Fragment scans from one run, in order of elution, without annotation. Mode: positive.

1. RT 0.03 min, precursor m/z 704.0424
Mass: 84.0814, 602.0215, 622.0298, 644.0082, 645.0204
abundance: 8, 11, 4, 100, 14

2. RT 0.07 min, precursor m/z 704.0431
Mass: 602.0263, 622.0251, 644.0087, 645.0106, 685.9727
abundance: 10, 4, 100, 12, 4

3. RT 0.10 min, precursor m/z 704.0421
Mass: 84.9589, 582.0141, 602.0258, 622.0355, 644.0103, 645.0122, 646.0118
abundance: 3, 4, 16, 7, 100, 19, 4

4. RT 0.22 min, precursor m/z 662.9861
Mass: 80.9477, 82.9478, 203.0536, 254.8215, 308.7646, 310.7628, 312.7608, 315.0804, 324.7738, 326.7719, 370.7225, 382.7339, 426.6758, 488.8965, 540.0186, 622.0300
abundance: 4, 4, 14, 8, 8, 8, 6, 12, 5, 6, 4, 4, 6, 4, 5, 100

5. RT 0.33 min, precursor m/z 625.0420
Mass: 331.9541, 393.9715, 413.9763, 415.9737, 455.9880, 475.9938, 477.9892, 540.0067, 541.0098, 558.0173, 622.0292, 623.0320
abundance: 1, 3, 2, 2, 2, 3, 5, 12, 2, 4, 100, 20

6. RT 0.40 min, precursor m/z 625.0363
Mass: 331.9535, 393.9711, 413.9774, 415.9713, 455.9877, 475.9933, 477.9897, 540.0060, 541.0081, 558.0175, 622.0289, 623.0317
abundance: 1, 3, 2, 2, 3, 3, 5, 12, 2, 4, 100, 19

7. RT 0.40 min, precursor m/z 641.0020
Mass: 582.0208, 602.0206
abundance: 49, 100

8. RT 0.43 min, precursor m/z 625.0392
Mass: 331.9552, 393.9710, 413.9783, 415.9730, 455.9878, 475.9942, 477.9905, 540.0063, 541.0103, 558.0175, 622.0289, 623.0322
abundance: 2, 3, 2, 2, 2, 3, 5, 12, 2, 4, 100, 20

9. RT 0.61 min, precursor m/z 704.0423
Mass: 540.0072, 602.0214, 603.0298, 644.0124, 645.0237
abundance: 4, 16, 4, 100, 11

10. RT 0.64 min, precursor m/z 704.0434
Mass: 84.0816, 602.0234, 622.0189, 644.0109, 645.0101, 685.9764
abundance: 6, 14, 8, 100, 14, 4

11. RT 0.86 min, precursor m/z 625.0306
Mass: 331.9547, 351.9618, 393.9700, 413.9771, 415.9738, 455.9880, 475.9933, 477.9898, 540.0060, 541.0103, 558.0170, 622.0288, 623.0320
abundance: 2, 1, 3, 2, 2, 3, 3, 5, 12, 2, 4, 100, 20

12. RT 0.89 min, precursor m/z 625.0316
Mass: 289.9430, 331.9550, 351.9607, 393.9715, 413.9791, 415.9729, 455.9888, 475.9938, 477.9901, 540.0067, 541.0087, 558.0172, 622.0284, 623.0318
abundance: 1, 2, 1, 3, 2, 2, 3, 3, 5, 13, 2, 4, 100, 20

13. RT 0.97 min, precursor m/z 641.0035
Mass: 602.0230
abundance: 100

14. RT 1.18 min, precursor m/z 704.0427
Mass: 84.0820, 602.0211, 644.0098, 645.0245, 646.0114, 685.9655
abundance: 7, 11, 100, 5, 4, 5

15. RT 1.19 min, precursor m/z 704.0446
Mass: 520.8341, 602.0344, 644.0109, 645.0132
abundance: 4, 13, 100, 23

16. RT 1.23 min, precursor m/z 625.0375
Mass: 331.9536, 351.9602, 393.9709, 413.9775, 415.9739, 455.9880, 475.9943, 477.9895, 540.0062, 541.0095, 558.0181, 622.0287, 623.0316
abundance: 1, 1, 2, 2, 1, 2, 2, 4, 11, 2, 3, 100, 19

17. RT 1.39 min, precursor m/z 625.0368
Mass: 331.9552, 351.9606, 393.9710, 413.9782, 415.9734, 455.9878, 475.9932, 477.9900, 540.0057, 541.0072, 558.0176, 622.0288, 623.0320
abundance: 1, 1, 3, 2, 2, 3, 3, 5, 13, 2, 4, 100, 19

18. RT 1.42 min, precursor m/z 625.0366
Mass: 331.9538, 351.9613, 393.9709, 413.9777, 415.9730, 455.9876, 475.9939, 477.9891, 540.0059, 541.0084, 558.0169, 622.0289, 623.0314
abundance: 1, 1, 3, 2, 2, 3, 3, 5, 13, 2, 4, 100, 20

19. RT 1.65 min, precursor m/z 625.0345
Mass: 289.9444, 331.9536, 351.9600, 393.9700, 413.9776, 415.9735, 455.9868, 475.9942, 477.9894, 540.0067, 541.0094, 558.0168, 622.0287, 623.0322
abundance: 1, 1, 1, 3, 2, 2, 2, 3, 4, 12, 2, 4, 100, 20

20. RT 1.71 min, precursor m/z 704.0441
Mass: 84.0815, 582.0158, 602.0142, 603.0357, 622.0275, 644.0123, 645.0124
abundance: 14, 6, 14, 5, 10, 100, 15

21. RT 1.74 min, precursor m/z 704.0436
Mass: 84.0818, 602.0269, 644.0080, 645.0131, 646.0130
abundance: 5, 6, 100, 19, 4

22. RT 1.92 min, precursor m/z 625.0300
Mass: 331.9541, 351.9602, 393.9712, 413.9783, 415.9720, 455.9870, 475.9931, 477.9899, 540.0062, 541.0070, 558.0169, 622.0289, 623.0320
abundance: 2, 1, 3, 2, 2, 3, 3, 5, 13, 2, 4, 100, 20

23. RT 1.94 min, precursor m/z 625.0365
Mass: 331.9545, 351.9605, 393.9704, 413.9775, 415.9739, 455.9874, 475.9941, 477.9888, 540.0071, 541.0094, 558.0172, 622.0287, 623.0318
abundance: 2, 1, 3, 2, 2, 2, 3, 5, 12, 2, 4, 100, 19

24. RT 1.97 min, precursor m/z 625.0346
Mass: 331.9537, 351.9607, 393.9707, 413.9780, 415.9734, 455.9879, 475.9938, 477.9890, 540.0060, 541.0085, 558.0173, 622.0286, 623.0316
abundance: 2, 1, 3, 1, 2, 2, 3, 5, 13, 2, 4, 100, 20

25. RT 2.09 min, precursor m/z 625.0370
Mass: 331.9537, 393.9710, 413.9763, 415.9731, 455.9878, 475.9935, 477.9894, 540.0055, 541.0108, 558.0166, 622.0285, 623.0317
abundance: 1, 3, 2, 2, 2, 3, 4, 11, 2, 4, 100, 20

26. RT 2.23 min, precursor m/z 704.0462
Mass: 602.0173, 622.0240, 644.0104, 645.0167
abundance: 12, 3, 100, 10

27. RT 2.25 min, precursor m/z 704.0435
Mass: 602.0180, 622.0275, 644.0109, 645.0132, 685.9808
abundance: 6, 7, 100, 14, 5

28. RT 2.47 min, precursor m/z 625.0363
Mass: 331.9546, 351.9609, 393.9706, 413.9752, 415.9727, 455.9883, 475.9948, 477.9897, 540.0064, 541.0094, 558.0159, 622.0287, 623.0315
abundance: 1, 1, 3, 2, 2, 3, 2, 5, 13, 2, 4, 100, 21

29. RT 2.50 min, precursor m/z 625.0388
Mass: 331.9541, 393.9706, 413.9761, 415.9724, 455.9874, 475.9932, 477.9891, 540.0066, 541.0098, 558.0170, 622.0289, 623.0320
abundance: 1, 3, 2, 2, 2, 3, 5, 12, 2, 4, 100, 20

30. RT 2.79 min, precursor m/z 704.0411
Mass: 524.8985, 582.0197, 602.0193, 622.0289, 644.0095, 645.0101
abundance: 4, 6, 10, 5, 100, 15

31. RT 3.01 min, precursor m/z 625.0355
Mass: 331.9537, 351.9610, 393.9722, 413.9769, 415.9725, 455.9886, 475.9944, 477.9897, 540.0067, 541.0082, 558.0173, 622.0289, 623.0318
abundance: 1, 1, 3, 1, 1, 2, 2, 4, 12, 2, 4, 100, 20

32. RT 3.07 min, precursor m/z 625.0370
Mass: 331.9547, 351.9601, 393.9710, 413.9771, 415.9731, 455.9878, 475.9941, 477.9898, 540.0063, 541.0099, 558.0165, 622.0286, 623.0318
abundance: 2, 1, 3, 2, 2, 2, 3, 5, 12, 2, 4, 100, 19

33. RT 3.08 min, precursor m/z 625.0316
Mass: 289.9434, 331.9548, 351.9600, 393.9709, 413.9774, 415.9729, 455.9869, 475.9947, 477.9893, 540.0060, 541.0092, 558.0163, 622.0286, 623.0312
abundance: 1, 2, 1, 3, 2, 2, 2, 3, 5, 12, 2, 4, 100, 20

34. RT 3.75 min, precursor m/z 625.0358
Mass: 331.9552, 351.9605, 393.9702, 413.9772, 415.9712, 455.9879, 475.9944, 477.9892, 540.0065, 541.0088, 558.0167, 622.0291, 623.0316
abundance: 2, 1, 3, 2, 2, 2, 3, 5, 12, 2, 4, 100, 19

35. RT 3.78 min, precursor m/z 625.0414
Mass: 331.9548, 393.9714, 413.9772, 415.9725, 455.9872, 475.9933, 477.9907, 540.0060, 541.0076, 558.0161, 622.0289, 623.0322
abundance: 1, 3, 2, 2, 2, 2, 5, 12, 2, 4, 100, 19

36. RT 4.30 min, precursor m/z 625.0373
Mass: 331.9545, 351.9604, 393.9714, 413.9771, 415.9727, 455.9879, 475.9944, 477.9904, 540.0060, 541.0102, 558.0174, 622.0290, 623.0319
abundance: 1, 1, 3, 2, 2, 2, 2, 4, 12, 2, 4, 100, 20

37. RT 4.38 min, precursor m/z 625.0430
Mass: 331.9556, 351.9600, 393.9714, 413.9765, 415.9736, 455.9888, 475.9949, 477.9901, 540.0066, 541.0083, 558.0140, 622.0289, 623.0317
abundance: 1, 1, 3, 2, 2, 2, 3, 4, 12, 2, 3, 100, 19

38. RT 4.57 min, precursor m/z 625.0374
Mass: 331.9549, 351.9602, 393.9709, 413.9767, 415.9734, 455.9901, 475.9950, 477.9901, 540.0062, 541.0086, 558.0172, 622.0290, 623.0316
abundance: 1, 1, 2, 2, 2, 2, 3, 4, 12, 2, 4, 100, 19

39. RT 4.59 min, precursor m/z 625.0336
Mass: 331.9547, 393.9710, 413.9775, 415.9732, 455.9874, 475.9942, 477.9910, 540.0056, 541.0067, 558.0187, 622.0290, 623.0320
abundance: 2, 3, 2, 2, 3, 3, 4, 12, 2, 4, 100, 19

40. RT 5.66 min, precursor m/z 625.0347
Mass: 331.9532, 393.9715, 413.9778, 415.9727, 455.9887, 475.9940, 477.9892, 540.0063, 541.0111, 558.0177, 622.0289, 623.0317
abundance: 2, 3, 2, 2, 3, 3, 5, 12, 2, 4, 100, 20

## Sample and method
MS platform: maXis
Study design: Plasma from people with and without HIV, with and without major depressive disorder (MDD), was analysed to test a low-biomass protocol. Groups cross HIV status, AIDS status and MDD history, with extraction blanks run on two plates.
Run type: blank
Study: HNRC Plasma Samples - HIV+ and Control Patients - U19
